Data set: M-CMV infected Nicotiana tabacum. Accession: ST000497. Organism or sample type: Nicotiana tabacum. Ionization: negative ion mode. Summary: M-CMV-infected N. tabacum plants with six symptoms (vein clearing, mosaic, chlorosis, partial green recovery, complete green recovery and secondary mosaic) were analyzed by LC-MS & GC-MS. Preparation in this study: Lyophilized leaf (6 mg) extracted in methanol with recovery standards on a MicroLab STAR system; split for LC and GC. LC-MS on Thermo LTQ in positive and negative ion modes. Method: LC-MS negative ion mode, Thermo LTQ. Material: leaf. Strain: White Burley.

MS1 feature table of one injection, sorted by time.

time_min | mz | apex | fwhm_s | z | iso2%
0.64 | 572.8 | 1.9e3 | 4 | - | -
0.64 | 759.9 | 1.9e3 | 3 | - | -
0.64 | 583.9 | 1.9e3 | 6 | - | -
0.64 | 846.7 | 1.9e3 | 3 | - | -
0.64 | 584.8 | 1.8e3 | 6 | - | -
0.64 | 757.8 | 1.7e3 | 3 | - | -
0.64 | 460.9 | 1.7e3 | 4 | - | -
0.64 | 814.0 | 1.7e3 | 6 | - | -
0.64 | 821.3 | 1.6e3 | 3 | - | -
0.64 | 478.0 | 1.5e3 | 4 | - | -
0.64 | 563.9 | 1.3e3 | 6 | - | -
0.65 | 194.1 | 7.2e3 | 2 | - | -
0.65 | 400.8 | 6.0e3 | 3 | - | -
0.65 | 398.7 | 5.8e3 | 2 | - | -
0.65 | 399.9 | 4.5e3 | 4 | - | -
0.65 | 234.2 | 3.7e3 | 6 | - | -
0.65 | 714.1 | 3.7e3 | 4 | - | -
0.65 | 465.7 | 3.5e3 | 3 | - | -
0.65 | 430.9 | 3.3e3 | 4 | - | -
0.65 | 339.1 | 3.2e3 | 5 | - | -
0.65 | 483.0 | 3.0e3 | 4 | - | -
0.65 | 768.8 | 2.8e3 | 4 | - | -
0.65 | 602.0 | 2.7e3 | 3 | - | -
0.65 | 755.6 | 2.6e3 | 3 | - | -
0.65 | 204.0 | 2.6e3 | 5 | - | -
0.65 | 614.8 | 2.6e3 | 3 | - | -
0.65 | 754.0 | 2.5e3 | 2 | 1 | -
0.65 | 544.9 | 2.5e3 | 3 | - | -
0.65 | 740.2 | 2.5e3 | 5 | - | -
0.65 | 842.8 | 2.5e3 | 2 | - | -
0.65 | 602.8 | 2.4e3 | 4 | - | -
0.65 | 681.9 | 2.4e3 | 4 | - | -
0.65 | 751.7 | 2.4e3 | 4 | - | -
0.65 | 743.9 | 2.3e3 | 4 | - | -
0.65 | 573.9 | 2.3e3 | 6 | - | -
0.65 | 839.9 | 2.3e3 | 4 | - | -
0.65 | 673.8 | 2.3e3 | 4 | - | -
0.65 | 534.0 | 2.3e3 | 6 | - | -
0.65 | 543.9 | 2.2e3 | 5 | - | -
0.65 | 803.0 | 2.2e3 | 6 | - | -
0.65 | 891.0 | 2.1e3 | 3 | - | -
0.65 | 750.6 | 2.0e3 | 6 | - | -
0.65 | 898.9 | 1.9e3 | 3 | - | -
0.65 | 862.8 | 1.9e3 | 3 | - | -
0.65 | 767.9 | 1.9e3 | 4 | - | -
0.65 | 724.8 | 1.9e3 | 5 | - | -
0.65 | 463.0 | 1.9e3 | 8 | - | -
0.65 | 679.8 | 1.8e3 | 4 | - | -
0.65 | 552.8 | 1.7e3 | 4 | - | -
0.65 | 761.4 | 1.7e3 | 4 | - | -
0.65 | 591.9 | 1.7e3 | 5 | - | -
0.65 | 562.0 | 1.6e3 | 4 | - | -
0.65 | 841.9 | 1.6e3 | 5 | - | -
0.65 | 954.8 | 1.6e3 | 5 | - | -
0.65 | 749.7 | 1.6e3 | 2 | - | -
0.65 | 914.0 | 1.6e3 | 4 | - | -
0.65 | 619.8 | 1.6e3 | 3 | - | -
0.65 | 445.0 | 5.5e3 | 3 | - | -
0.65 | 301.1 | 5.1e3 | 3 | - | -
0.65 | 219.0 | 4.5e3 | 11 | - | -
0.65 | 484.8 | 4.5e3 | 2 | 1 | -
0.65 | 407.0 | 4.4e3 | 6 | - | -
0.65 | 299.0 | 4.0e3 | 4 | - | -
0.65 | 500.9 | 3.5e3 | 3 | - | -
0.65 | 401.9 | 3.3e3 | 3 | - | -
0.65 | 483.8 | 3.1e3 | 2 | - | -
0.65 | 737.9 | 3.0e3 | 3 | - | -
0.65 | 769.8 | 2.8e3 | 3 | - | -
0.65 | 818.3 | 2.6e3 | 5 | - | -
0.65 | 770.7 | 2.6e3 | 3 | - | -
0.65 | 202.0 | 2.5e3 | 4 | - | -
0.65 | 936.9 | 2.5e3 | 3 | - | -
0.65 | 924.4 | 2.5e3 | 4 | - | -
0.65 | 866.0 | 2.4e3 | 3 | 1 | -
0.65 | 699.0 | 2.4e3 | 5 | - | -
0.65 | 948.9 | 2.4e3 | 3 | 1 | -
0.65 | 830.8 | 2.4e3 | 5 | - | -
0.65 | 735.9 | 2.4e3 | 4 | - | -
0.65 | 672.9 | 2.3e3 | 5 | - | -
0.65 | 927.3 | 2.3e3 | 4 | - | -
0.65 | 507.9 | 2.2e3 | 5 | - | -
0.65 | 822.2 | 2.2e3 | 3 | - | -
0.65 | 687.3 | 2.2e3 | 4 | - | -
0.65 | 632.9 | 2.2e3 | 2 | - | -
0.65 | 603.9 | 2.1e3 | 3 | - | -
0.65 | 766.8 | 2.0e3 | 3 | - | -
0.65 | 799.3 | 2.0e3 | 3 | - | -
0.65 | 630.7 | 1.8e3 | 5 | - | -
0.65 | 667.7 | 1.8e3 | 4 | - | -
0.65 | 845.7 | 1.8e3 | 4 | - | -
0.65 | 995.6 | 1.6e3 | 5 | - | -
0.65 | 860.8 | 1.5e3 | 4 | - | -
0.65 | 812.1 | 1.5e3 | 3 | - | -
0.65 | 797.4 | 1.3e3 | 3 | - | -
0.66 | 499.0 | 5.0e3 | 3 | - | -
0.66 | 345.0 | 3.9e3 | 5 | - | -
0.66 | 514.7 | 3.5e3 | 3 | - | -
0.66 | 447.8 | 3.0e3 | 2 | 1 | -
0.66 | 447.0 | 2.9e3 | 4 | - | -
0.66 | 915.3 | 2.6e3 | 5 | - | -
